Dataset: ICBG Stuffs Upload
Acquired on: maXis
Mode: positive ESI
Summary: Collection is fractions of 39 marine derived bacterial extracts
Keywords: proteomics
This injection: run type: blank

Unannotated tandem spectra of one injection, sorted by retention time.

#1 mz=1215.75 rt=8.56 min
103.81=22%;
141.33=28%;
158.96=43%;
226.96=44%;
242.92=23%;
320.12=22%;
362.93=24%;
740.21=25%;
986.96=23%;
1062.13=23%;
1129.62=23%;
1171.10=23%;
1212.75=23%;
1215.73=100%

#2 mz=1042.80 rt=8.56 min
74.47=26%;
75.62=26%;
144.01=39%;
226.95=100%;
228.95=36%;
234.59=36%;
348.33=42%;
362.93=65%;
430.92=68%;
431.96=27%;
498.89=29%;
501.29=27%;
507.15=29%;
781.03=28%

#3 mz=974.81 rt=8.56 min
127.04=12%;
158.96=19%;
226.95=100%;
294.93=13%;
311.25=11%;
362.93=20%;
430.92=35%;
498.91=18%;
579.03=11%;
650.84=11%;
703.93=11%;
761.73=10%;
770.20=13%;
904.06=12%

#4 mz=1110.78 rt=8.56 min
157.20=25%;
226.95=100%;
362.93=92%;
430.91=24%;
430.96=28%;
441.33=29%;
566.89=34%;
632.40=22%;
650.98=21%;
703.85=21%;
710.56=25%;
811.51=22%;
815.88=23%;
903.06=25%

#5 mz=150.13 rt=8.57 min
108.09=58%;
119.06=100%;
130.06=36%;
133.07=31%;
134.08=29%;
135.11=41%;
148.11=39%;
150.11=33%;
150.13=99%

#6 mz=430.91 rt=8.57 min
89.00=24%;
90.98=33%;
134.06=29%;
158.97=100%;
159.97=18%;
179.14=23%;
182.91=20%;
184.89=39%;
226.95=15%;
238.89=18%;
255.15=19%;
312.30=21%;
375.27=16%;
429.35=15%

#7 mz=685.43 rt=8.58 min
91.98=9%;
226.95=11%;
311.16=11%;
360.01=10%;
378.88=8%;
593.44=8%;
679.51=8%;
682.15=9%;
682.80=8%;
683.15=10%;
683.43=11%;
685.44=100%;
685.52=17%;
685.61=18%

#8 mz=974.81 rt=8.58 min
94.35=23%;
107.96=23%;
137.61=24%;
158.96=81%;
193.60=26%;
226.95=100%;
227.95=39%;
294.99=25%;
317.80=36%;
360.87=23%;
362.93=91%;
430.92=74%;
498.90=52%;
910.66=27%

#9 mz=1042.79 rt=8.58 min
158.96=20%;
177.88=21%;
226.95=100%;
257.12=19%;
273.12=21%;
301.21=19%;
362.93=25%;
430.91=32%;
498.90=25%;
566.89=27%;
633.02=19%;
694.90=25%;
742.64=19%;
875.15=19%

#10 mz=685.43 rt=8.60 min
110.05=13%;
193.07=12%;
213.63=12%;
424.22=14%;
438.77=14%;
452.82=12%;
632.08=13%;
650.40=13%;
669.44=16%;
682.45=16%;
683.14=13%;
683.42=14%;
683.54=19%;
685.43=100%

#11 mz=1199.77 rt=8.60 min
77.10=13%;
128.21=13%;
158.96=17%;
159.16=16%;
219.17=40%;
226.95=33%;
362.95=15%;
399.17=13%;
465.32=13%;
719.86=14%;
746.78=14%;
793.62=13%;
899.60=17%;
1199.76=100%

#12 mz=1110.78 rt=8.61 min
226.95=100%;
241.83=29%;
249.39=35%;
282.06=34%;
317.75=30%;
362.93=54%;
411.31=33%;
413.22=29%;
430.91=83%;
498.88=43%;
498.92=51%;
504.33=29%;
711.05=30%;
774.02=29%

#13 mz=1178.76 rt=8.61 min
110.59=37%;
158.97=84%;
226.95=100%;
243.94=35%;
294.95=44%;
362.92=76%;
430.91=94%;
481.05=31%;
498.90=35%;
566.88=33%;
570.29=32%;
634.87=48%;
702.88=53%;
861.29=40%

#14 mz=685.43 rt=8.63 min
149.14=10%;
226.96=10%;
252.89=10%;
329.24=16%;
534.31=9%;
603.35=10%;
636.76=9%;
643.91=11%;
650.42=14%;
650.92=15%;
666.82=11%;
683.13=9%;
685.43=100%;
685.56=16%

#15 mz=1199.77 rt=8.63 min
219.18=8%;
226.96=14%;
305.18=9%;
430.92=12%;
461.24=8%;
496.30=8%;
567.80=11%;
578.26=8%;
622.30=9%;
684.82=8%;
921.60=13%;
922.61=11%;
1091.75=8%;
1199.77=100%

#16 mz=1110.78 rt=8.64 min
71.28=31%;
125.64=33%;
158.96=60%;
190.19=33%;
207.07=29%;
226.95=89%;
227.95=40%;
251.52=30%;
362.93=100%;
430.91=33%;
498.92=31%;
778.76=32%;
811.71=30%;
847.90=32%

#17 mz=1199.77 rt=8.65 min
106.96=7%;
158.97=7%;
176.94=7%;
205.80=7%;
219.17=13%;
226.95=7%;
271.10=7%;
451.17=7%;
469.20=7%;
570.22=6%;
645.01=7%;
678.70=7%;
686.47=8%;
1199.78=100%

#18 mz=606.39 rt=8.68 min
132.98=47%;
158.97=57%;
226.94=63%;
237.14=46%;
265.18=57%;
301.22=42%;
338.48=42%;
350.53=52%;
397.17=42%;
398.88=44%;
586.05=48%;
603.47=43%;
604.32=48%;
606.39=100%

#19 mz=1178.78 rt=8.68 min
158.96=18%;
226.95=100%;
257.15=18%;
294.96=20%;
362.93=84%;
366.93=23%;
478.90=22%;
498.90=66%;
566.89=27%;
634.88=36%;
656.49=20%;
695.46=22%;
702.88=28%;
806.71=20%

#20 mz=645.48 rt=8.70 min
158.97=88%;
162.95=59%;
329.26=43%;
330.89=62%;
372.17=67%;
487.40=42%;
620.43=47%;
626.41=42%;
642.44=59%;
642.64=48%;
643.42=41%;
643.55=51%;
645.10=41%;
645.49=100%

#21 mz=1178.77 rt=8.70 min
158.96=53%;
226.95=100%;
259.18=62%;
362.93=94%;
430.90=66%;
430.96=36%;
437.20=35%;
465.24=34%;
566.88=40%;
570.32=39%;
634.85=43%;
634.88=45%;
989.80=34%;
1057.28=33%

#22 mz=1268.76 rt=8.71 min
67.40=27%;
226.95=75%;
234.89=25%;
255.10=30%;
294.93=25%;
323.15=25%;
404.97=24%;
852.77=27%;
1199.54=27%;
1199.78=80%;
1200.77=100%;
1200.82=33%;
1201.76=24%;
1201.82=27%

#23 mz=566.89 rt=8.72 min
67.10=18%;
90.99=18%;
93.38=23%;
158.97=56%;
158.99=21%;
159.96=18%;
176.98=17%;
226.95=100%;
227.96=18%;
241.92=16%;
369.27=17%;
381.26=24%;
430.28=16%;
564.38=19%

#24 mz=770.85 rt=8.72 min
90.98=11%;
158.97=38%;
160.97=13%;
216.91=11%;
226.95=100%;
238.95=11%;
362.93=22%;
498.23=11%;
552.55=14%;
603.40=10%;
704.73=11%;
744.82=11%;
746.14=14%;
768.73=12%

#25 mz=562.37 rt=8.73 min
137.06=38%;
144.00=29%;
158.96=80%;
162.94=32%;
185.04=30%;
226.95=100%;
244.12=27%;
311.23=35%;
455.44=27%;
474.47=34%;
559.34=29%;
560.44=29%;
562.37=84%;
562.45=28%

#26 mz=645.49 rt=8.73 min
158.96=36%;
194.64=24%;
237.44=22%;
259.20=19%;
275.06=21%;
371.17=21%;
372.18=21%;
513.32=23%;
527.33=24%;
625.75=27%;
641.92=31%;
643.55=25%;
643.91=25%;
645.49=100%

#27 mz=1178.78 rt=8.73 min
45.74=33%;
157.93=39%;
226.95=100%;
226.99=34%;
294.94=49%;
362.93=62%;
389.92=36%;
396.97=36%;
430.91=36%;
471.16=36%;
498.89=35%;
566.88=36%;
685.42=33%;
941.64=40%

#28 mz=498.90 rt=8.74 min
47.83=21%;
78.08=17%;
90.98=21%;
124.09=23%;
155.47=23%;
158.97=100%;
162.95=17%;
184.89=24%;
226.95=35%;
228.96=17%;
263.14=20%;
361.22=16%;
484.49=17%;
497.33=19%

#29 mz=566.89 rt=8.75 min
58.54=18%;
140.96=16%;
158.96=44%;
158.99=19%;
175.64=15%;
179.39=16%;
209.11=17%;
226.95=100%;
227.95=23%;
297.02=18%;
314.19=16%;
362.94=15%;
520.85=15%;
564.38=18%

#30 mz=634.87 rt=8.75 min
72.94=13%;
158.96=35%;
226.88=12%;
226.95=100%;
230.93=13%;
266.14=13%;
277.15=15%;
309.13=12%;
391.31=12%;
431.38=12%;
477.30=14%;
504.79=12%;
519.37=15%;
611.08=14%

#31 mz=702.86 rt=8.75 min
48.50=14%;
72.61=17%;
116.54=13%;
158.97=66%;
178.58=16%;
226.95=100%;
227.01=16%;
251.14=14%;
301.22=15%;
362.91=22%;
527.78=16%;
589.41=15%;
699.47=14%;
699.59=13%

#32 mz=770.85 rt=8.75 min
109.08=15%;
138.59=15%;
158.96=47%;
159.97=14%;
226.95=100%;
270.99=13%;
294.94=22%;
335.23=13%;
337.17=13%;
442.20=17%;
453.96=16%;
559.36=17%;
721.48=13%;
745.83=16%

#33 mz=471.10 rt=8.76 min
116.05=44%;
123.05=27%;
135.12=29%;
159.00=26%;
165.10=25%;
172.12=100%;
172.15=41%;
204.10=26%;
226.95=27%;
232.18=28%;
287.03=28%;
469.36=25%;
471.33=27%;
471.39=45%

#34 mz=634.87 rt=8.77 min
111.29=17%;
142.87=26%;
150.66=20%;
158.96=89%;
204.98=18%;
216.92=17%;
226.95=100%;
227.00=37%;
228.95=17%;
265.14=23%;
277.18=17%;
348.29=23%;
519.65=20%;
619.42=19%

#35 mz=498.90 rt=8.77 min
60.61=32%;
68.14=28%;
90.98=30%;
133.89=37%;
158.96=100%;
226.95=54%;
226.98=34%;
227.95=25%;
230.93=25%;
248.12=29%;
319.13=24%;
351.17=24%;
371.19=32%;
373.20=29%

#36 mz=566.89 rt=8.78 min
101.04=17%;
126.44=20%;
132.98=22%;
139.03=17%;
158.97=68%;
206.97=17%;
209.07=19%;
226.95=100%;
320.85=20%;
468.79=20%;
493.28=20%;
520.40=19%;
563.37=19%;
566.63=19%

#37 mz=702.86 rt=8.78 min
122.98=10%;
158.97=63%;
163.07=10%;
225.95=10%;
226.95=100%;
228.95=11%;
259.15=9%;
362.92=15%;
376.23=9%;
434.90=10%;
683.49=14%;
699.47=20%;
699.95=11%;
700.98=13%

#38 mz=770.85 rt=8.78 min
54.23=17%;
96.76=18%;
102.06=14%;
138.41=13%;
158.97=34%;
226.95=100%;
227.96=22%;
237.14=13%;
362.93=22%;
587.49=14%;
736.99=13%;
745.83=13%;
767.65=14%;
770.67=16%

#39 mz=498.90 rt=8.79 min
90.98=41%;
122.10=23%;
124.09=25%;
136.63=24%;
158.96=100%;
160.96=25%;
162.94=43%;
220.96=31%;
226.95=36%;
230.93=24%;
241.11=24%;
366.01=26%;
417.32=23%;
466.30=29%

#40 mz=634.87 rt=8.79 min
123.08=20%;
151.12=18%;
158.96=83%;
226.95=100%;
227.14=19%;
228.96=19%;
279.13=18%;
311.29=22%;
312.99=19%;
322.18=21%;
406.35=19%;
579.79=19%;
617.79=20%;
632.50=19%

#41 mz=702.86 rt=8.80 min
66.14=10%;
109.10=11%;
158.96=36%;
211.10=9%;
226.95=100%;
294.94=9%;
362.93=15%;
547.42=10%;
587.45=9%;
658.42=9%;
677.64=9%;
683.45=9%;
699.86=9%;
702.57=13%

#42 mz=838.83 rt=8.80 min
71.33=16%;
158.96=42%;
162.75=16%;
226.95=100%;
227.95=34%;
294.94=30%;
362.92=32%;
363.94=16%;
430.92=53%;
498.90=25%;
570.36=17%;
633.35=16%;
636.57=18%;
835.65=16%

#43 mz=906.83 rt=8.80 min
74.39=13%;
118.40=14%;
158.96=54%;
226.95=100%;
227.95=13%;
294.94=16%;
362.92=23%;
364.93=16%;
372.18=14%;
430.91=35%;
432.91=14%;
504.85=14%;
682.40=13%;
729.45=15%

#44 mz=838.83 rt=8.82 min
114.01=7%;
158.96=52%;
226.95=100%;
230.92=7%;
277.10=9%;
294.94=8%;
362.93=14%;
366.91=9%;
371.16=9%;
430.92=9%;
431.92=8%;
769.16=8%;
817.92=7%;
837.25=7%

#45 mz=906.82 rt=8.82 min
158.96=32%;
226.95=100%;
228.96=12%;
270.97=16%;
283.27=13%;
325.14=10%;
346.25=16%;
362.92=43%;
430.91=18%;
545.78=11%;
556.88=13%;
567.90=12%;
592.84=11%;
727.88=11%

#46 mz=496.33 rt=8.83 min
74.56=24%;
90.98=24%;
108.48=27%;
158.96=100%;
159.96=40%;
190.15=18%;
226.95=63%;
230.93=26%;
255.15=22%;
461.31=25%;
482.26=23%;
494.34=18%;
494.57=37%;
496.32=88%

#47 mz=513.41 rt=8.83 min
71.91=46%;
107.97=44%;
158.96=47%;
176.07=48%;
195.07=45%;
327.21=44%;
330.93=48%;
353.87=45%;
446.27=43%;
478.78=52%;
511.37=49%;
511.82=44%;
511.85=47%;
513.41=100%

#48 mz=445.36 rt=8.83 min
94.16=5%;
158.97=44%;
161.05=48%;
170.97=49%;
296.20=25%;
400.00=13%;
401.50=48%;
438.82=13%;
443.29=58%;
443.33=37%;
445.31=54%;
445.36=100%;
445.67=11%

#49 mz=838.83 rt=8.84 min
109.90=7%;
111.12=7%;
153.81=7%;
158.96=32%;
226.95=100%;
241.13=6%;
281.92=6%;
294.94=7%;
362.92=11%;
420.85=7%;
430.92=24%;
795.24=9%;
838.75=7%;
839.22=7%

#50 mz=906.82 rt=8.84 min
65.34=20%;
142.45=25%;
158.96=50%;
226.95=100%;
227.95=27%;
228.96=23%;
294.93=29%;
294.95=24%;
320.06=22%;
362.93=68%;
363.93=24%;
431.92=20%;
890.28=20%;
903.85=21%

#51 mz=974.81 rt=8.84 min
122.04=10%;
226.95=100%;
228.95=10%;
261.14=11%;
294.95=13%;
298.93=13%;
309.94=11%;
362.92=18%;
430.92=24%;
492.17=11%;
498.92=19%;
566.89=17%;
568.90=10%;
974.70=10%

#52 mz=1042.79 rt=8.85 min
57.69=21%;
158.96=22%;
176.22=22%;
226.95=100%;
227.95=23%;
279.13=25%;
294.93=25%;
338.27=25%;
362.93=55%;
371.15=30%;
430.91=35%;
498.91=36%;
638.87=25%;
674.78=22%

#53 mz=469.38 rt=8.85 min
89.07=34%;
116.06=57%;
177.08=38%;
198.97=51%;
208.06=36%;
291.20=42%;
313.46=33%;
345.25=37%;
356.08=29%;
361.19=37%;
399.36=32%;
404.31=34%;
467.39=30%;
469.38=100%

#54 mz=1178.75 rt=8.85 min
158.96=55%;
212.27=33%;
226.95=100%;
259.17=40%;
294.94=33%;
362.93=62%;
364.94=38%;
373.27=35%;
431.92=36%;
498.90=42%;
660.82=40%;
702.85=51%;
720.84=35%;
960.88=34%

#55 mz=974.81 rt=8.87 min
158.96=24%;
205.14=12%;
226.95=100%;
294.95=21%;
362.93=42%;
364.94=12%;
430.91=61%;
432.90=13%;
443.20=13%;
488.83=12%;
567.88=13%;
572.83=14%;
677.43=14%;
695.52=14%

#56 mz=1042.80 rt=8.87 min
158.97=55%;
165.61=27%;
187.02=25%;
218.01=26%;
226.95=100%;
294.94=33%;
301.05=25%;
362.92=45%;
368.41=26%;
388.85=27%;
415.24=26%;
430.92=72%;
430.96=25%;
634.87=32%

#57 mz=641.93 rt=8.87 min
122.99=38%;
158.97=81%;
261.19=40%;
283.26=100%;
325.12=43%;
373.19=46%;
496.31=40%;
577.48=41%;
606.38=72%;
614.28=40%;
641.56=46%;
641.62=72%;
641.93=96%;
641.98=45%

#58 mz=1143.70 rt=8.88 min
119.45=32%;
158.96=37%;
159.00=32%;
185.14=44%;
216.91=32%;
226.95=100%;
260.50=32%;
271.27=32%;
319.22=31%;
416.18=32%;
430.91=51%;
523.85=34%;
1042.81=34%;
1143.71=69%

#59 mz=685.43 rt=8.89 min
204.75=16%;
226.95=16%;
246.15=16%;
261.11=17%;
261.16=15%;
346.79=15%;
418.99=15%;
638.07=18%;
682.58=16%;
683.47=16%;
683.59=23%;
685.44=100%;
685.60=15%;
685.63=21%

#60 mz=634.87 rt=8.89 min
90.99=14%;
105.70=14%;
158.97=58%;
183.60=14%;
198.13=14%;
223.71=15%;
226.95=100%;
228.13=14%;
229.00=14%;
371.15=14%;
631.36=15%;
631.54=18%;
633.15=26%;
635.14=29%

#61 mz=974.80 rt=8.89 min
132.87=12%;
158.96=20%;
216.94=12%;
226.95=100%;
226.99=20%;
269.03=15%;
294.94=14%;
348.16=12%;
362.92=40%;
430.91=30%;
430.97=24%;
498.90=28%;
566.95=12%;
703.13=13%

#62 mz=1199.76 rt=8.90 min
61.89=20%;
107.30=22%;
158.97=18%;
219.18=18%;
220.17=27%;
224.09=23%;
226.95=65%;
317.93=17%;
379.90=18%;
430.92=20%;
465.24=18%;
717.68=20%;
913.76=18%;
1199.78=100%

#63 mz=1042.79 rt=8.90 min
110.05=18%;
158.96=33%;
226.96=100%;
294.93=25%;
338.92=21%;
362.92=82%;
399.24=22%;
430.92=74%;
526.44=21%;
542.86=18%;
566.88=37%;
932.76=20%;
936.30=18%;
974.42=19%

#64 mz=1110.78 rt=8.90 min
89.29=19%;
149.82=18%;
158.96=31%;
226.95=100%;
294.93=27%;
362.93=59%;
362.96=21%;
430.91=65%;
498.91=19%;
566.86=24%;
566.90=23%;
634.89=20%;
697.64=19%;
702.87=24%

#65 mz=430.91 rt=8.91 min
66.11=25%;
121.07=35%;
125.79=23%;
135.06=22%;
158.97=100%;
184.88=27%;
200.90=24%;
226.95=57%;
246.87=25%;
249.15=29%;
269.18=24%;
388.25=26%;
431.23=27%;
431.25=27%

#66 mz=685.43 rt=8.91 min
90.98=14%;
175.95=12%;
236.20=15%;
277.02=12%;
420.85=13%;
639.11=13%;
650.92=13%;
657.61=14%;
682.95=13%;
685.09=13%;
685.44=100%;
685.51=31%;
685.55=18%;
685.61=26%

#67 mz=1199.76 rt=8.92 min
126.75=29%;
158.96=35%;
163.08=30%;
219.17=27%;
226.95=62%;
276.16=27%;
373.87=29%;
430.91=30%;
453.30=30%;
476.23=30%;
795.83=33%;
882.66=32%;
1199.77=70%;
1199.78=100%

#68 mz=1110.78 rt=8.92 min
130.47=17%;
135.00=32%;
158.96=28%;
226.95=100%;
294.94=28%;
320.86=17%;
349.19=16%;
362.92=64%;
364.99=16%;
495.13=17%;
499.92=19%;
547.32=17%;
634.88=21%;
655.57=17%

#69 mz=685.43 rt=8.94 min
226.95=25%;
251.14=17%;
298.91=20%;
313.03=16%;
663.45=17%;
666.16=17%;
682.43=16%;
683.46=25%;
683.64=29%;
685.44=100%;
685.54=40%;
685.64=17%;
685.76=17%;
685.83=18%

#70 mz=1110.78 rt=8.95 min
102.10=19%;
107.97=18%;
158.96=27%;
226.95=100%;
227.96=23%;
292.85=18%;
362.92=37%;
371.08=24%;
430.91=40%;
465.21=20%;
498.90=29%;
566.89=28%;
577.48=18%;
993.99=19%

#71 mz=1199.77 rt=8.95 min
158.97=45%;
171.19=27%;
194.67=34%;
208.14=26%;
226.95=100%;
289.19=32%;
294.95=26%;
364.27=29%;
384.36=27%;
467.13=30%;
851.79=34%;
881.64=31%;
883.87=31%;
1199.76=47%

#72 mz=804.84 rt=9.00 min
149.03=14%;
158.97=20%;
177.81=14%;
226.95=100%;
243.96=14%;
333.22=14%;
362.92=21%;
430.90=15%;
430.95=14%;
653.55=16%;
677.62=14%;
759.86=17%;
801.81=16%;
802.51=17%

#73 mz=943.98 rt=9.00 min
158.97=50%;
226.95=100%;
264.99=52%;
362.94=42%;
406.90=50%;
430.91=52%;
465.22=42%;
499.36=44%;
505.17=42%;
555.88=41%;
687.86=46%;
705.84=49%;
763.19=48%;
807.60=42%

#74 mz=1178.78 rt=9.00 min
158.97=16%;
226.95=100%;
228.97=14%;
362.93=35%;
363.93=15%;
430.92=38%;
482.92=14%;
566.87=19%;
637.12=14%;
678.73=15%;
702.86=16%;
770.84=18%;
859.76=14%;
893.81=15%

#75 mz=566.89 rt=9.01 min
45.51=13%;
76.83=15%;
90.98=21%;
158.97=100%;
159.03=16%;
159.96=23%;
162.78=13%;
175.96=14%;
197.08=14%;
226.95=73%;
230.93=19%;
235.15=18%;
471.41=14%;
564.64=13%

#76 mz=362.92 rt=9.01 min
90.97=34%;
91.98=40%;
123.10=40%;
149.03=36%;
158.96=100%;
169.97=45%;
184.89=30%;
204.66=39%;
274.16=46%;
305.21=37%;
361.13=30%;
361.23=31%;
363.21=49%;
363.24=37%

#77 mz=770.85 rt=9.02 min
108.87=8%;
154.56=8%;
158.97=28%;
226.95=100%;
294.95=9%;
352.88=8%;
362.93=28%;
430.91=11%;
498.10=8%;
703.43=8%;
745.16=10%;
751.04=12%;
768.66=8%;
771.03=9%

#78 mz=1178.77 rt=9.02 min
158.97=42%;
226.95=100%;
294.94=18%;
309.00=19%;
362.93=39%;
364.94=19%;
407.16=21%;
430.92=49%;
476.17=19%;
498.89=30%;
566.89=47%;
601.56=18%;
703.47=19%;
866.35=21%

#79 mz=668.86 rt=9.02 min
158.97=43%;
159.97=62%;
179.42=34%;
205.08=34%;
226.95=100%;
283.26=39%;
311.30=55%;
329.25=36%;
331.17=33%;
343.24=34%;
353.84=33%;
420.87=36%;
430.91=38%;
648.77=34%

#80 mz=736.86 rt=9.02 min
158.97=25%;
175.04=21%;
226.95=100%;
255.93=19%;
329.24=19%;
362.92=26%;
362.94=21%;
398.30=23%;
413.31=18%;
417.39=19%;
440.77=19%;
446.39=18%;
670.98=21%;
733.49=22%

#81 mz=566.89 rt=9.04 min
56.06=17%;
69.86=19%;
90.98=37%;
151.08=16%;
158.76=19%;
158.96=92%;
162.96=15%;
217.13=23%;
217.45=15%;
226.95=100%;
227.97=15%;
309.35=21%;
501.39=24%;
564.36=17%

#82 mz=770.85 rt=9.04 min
57.76=8%;
57.90=8%;
158.96=32%;
226.95=100%;
226.99=11%;
294.94=16%;
318.22=9%;
341.31=8%;
362.92=13%;
430.91=12%;
678.84=8%;
767.64=8%;
767.74=10%;
770.75=9%

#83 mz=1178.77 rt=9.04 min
158.97=33%;
226.95=100%;
270.97=41%;
274.35=38%;
294.93=30%;
327.23=34%;
362.93=77%;
430.92=91%;
431.92=31%;
498.91=61%;
566.92=52%;
702.87=30%;
744.72=31%;
853.40=31%

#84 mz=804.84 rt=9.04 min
135.01=39%;
142.08=32%;
157.13=32%;
158.97=53%;
191.03=30%;
226.95=100%;
294.94=33%;
362.94=71%;
371.15=31%;
451.37=33%;
488.83=32%;
596.79=32%;
736.14=32%;
802.53=32%

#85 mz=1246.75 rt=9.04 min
158.96=32%;
165.65=19%;
207.60=22%;
226.77=19%;
226.95=100%;
362.92=68%;
430.91=25%;
498.89=21%;
566.89=23%;
591.41=25%;
770.83=22%;
820.18=24%;
850.14=20%;
941.03=30%

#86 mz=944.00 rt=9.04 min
72.49=37%;
158.97=100%;
226.95=80%;
227.00=51%;
285.87=41%;
377.11=43%;
405.08=38%;
405.29=37%;
406.94=38%;
430.90=38%;
448.90=37%;
566.89=46%;
589.17=41%;
742.76=39%

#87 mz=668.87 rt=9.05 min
61.75=35%;
110.07=36%;
158.96=81%;
183.08=46%;
226.95=100%;
247.17=35%;
284.87=33%;
311.29=46%;
363.16=38%;
433.19=32%;
503.15=36%;
650.41=33%;
665.94=45%;
666.78=32%

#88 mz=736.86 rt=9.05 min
158.97=62%;
160.97=19%;
162.94=19%;
175.96=20%;
226.95=100%;
300.93=18%;
317.08=18%;
405.35=22%;
430.91=41%;
498.90=24%;
669.95=23%;
716.13=25%;
734.48=24%;
737.00=20%

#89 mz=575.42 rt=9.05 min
226.95=23%;
260.89=27%;
343.59=27%;
371.16=24%;
371.89=23%;
372.16=24%;
372.16=34%;
429.25=24%;
441.27=24%;
449.27=25%;
463.35=22%;
573.43=100%;
573.50=62%;
575.43=32%

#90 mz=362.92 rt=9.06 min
158.96=100%;
159.05=16%;
159.15=17%;
159.17=7%;
160.70=12%;
160.87=12%;
184.88=31%;
209.85=4%;
226.95=35%;
333.13=17%;
363.27=31%

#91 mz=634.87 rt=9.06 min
63.66=8%;
144.57=8%;
158.97=24%;
159.96=12%;
195.84=9%;
203.53=8%;
226.95=100%;
227.95=10%;
274.44=8%;
283.26=9%;
434.91=10%;
507.36=8%;
614.98=8%;
633.32=8%
